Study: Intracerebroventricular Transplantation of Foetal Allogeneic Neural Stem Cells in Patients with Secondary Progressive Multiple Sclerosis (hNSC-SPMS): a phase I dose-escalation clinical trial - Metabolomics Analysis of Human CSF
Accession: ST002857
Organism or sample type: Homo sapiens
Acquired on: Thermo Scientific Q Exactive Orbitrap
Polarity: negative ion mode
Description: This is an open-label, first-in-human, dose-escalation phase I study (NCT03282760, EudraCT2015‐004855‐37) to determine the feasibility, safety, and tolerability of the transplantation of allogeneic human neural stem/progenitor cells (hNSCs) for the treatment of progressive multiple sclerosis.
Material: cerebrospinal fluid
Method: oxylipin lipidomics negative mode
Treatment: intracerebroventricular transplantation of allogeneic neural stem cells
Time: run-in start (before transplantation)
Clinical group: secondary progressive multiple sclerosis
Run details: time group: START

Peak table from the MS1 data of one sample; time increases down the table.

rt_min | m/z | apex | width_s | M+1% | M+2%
1.05 | 339.9197 | 4.9e4 | 72 | - | -
1.05 | 585.9820 | 4.4e4 | 16 | - | -
1.05 | 166.9236 | 4.0e4 | 34 | - | -
1.05 | 660.0009 | 3.8e4 | 5 | - | -
1.05 | 139.9071 | 3.6e4 | 10 | - | -
1.05 | 261.9145 | 3.0e4 | 5 | - | -
1.05 | 231.9315 | 2.9e4 | 3 | - | -
1.05 | 247.9627 | 2.4e4 | 5 | - | -
1.05 | 170.0816 | 2.3e4 | 4 | - | -
1.06 | 131.0352 | 1.1e5 | 6 | - | -
1.06 | 158.0815 | 8.5e4 | 5 | - | -
1.06 | 195.0771 | 4.1e4 | 63 | - | -
1.06 | 212.1039 | 3.6e4 | 8 | - | -
1.06 | 209.1042 | 2.9e4 | 9 | - | -
1.06 | 237.0993 | 2.8e4 | 5 | - | -
1.07 | 270.2159 | 3.2e4 | 37 | - | -
1.07 | 168.0659 | 3.0e4 | 78 | - | -
1.07 | 135.0442 | 8.8e4 | 24 | - | -
1.07 | 233.1547 | 5.6e4 | 3 | - | -
1.07 | 446.0853 | 5.1e4 | 9 | - | -
1.07 | 255.1967 | 4.6e4 | 140 | - | -
1.07 | 511.1170 | 4.5e4 | 17 | - | -
1.07 | 551.1484 | 4.3e4 | 7 | - | -
1.07 | 150.0010 | 3.8e4 | 3 | - | -
1.07 | 447.0646 | 3.2e4 | 32 | - | -
1.07 | 210.1245 | 2.9e4 | 6 | - | -
1.07 | 584.1389 | 2.8e4 | 6 | - | -
1.08 | 729.1793 | 2.5e5 | 5 | 60 | 50
1.08 | 389.0771 | 2.4e5 | 14 | 28 | 19
1.08 | 581.1412 | 2.4e5 | 20 | 53 | -
1.08 | 743.1406 | 1.4e5 | 5 | 59 | 43
1.08 | 140.0707 | 1.4e5 | 82 | - | -
1.08 | 521.0831 | 1.3e5 | 5 | 50 | 33
1.08 | 435.0826 | 1.0e5 | 5 | - | -
1.08 | 594.1237 | 8.5e4 | 10 | - | -
1.08 | 645.1313 | 8.5e4 | 5 | 44 | 58
1.08 | 387.0979 | 7.1e4 | 5 | - | -
1.08 | 240.0643 | 6.2e4 | 48 | - | -
1.08 | 595.1220 | 5.5e4 | 9 | - | -
1.08 | 671.1003 | 5.3e4 | 6 | 61 | -
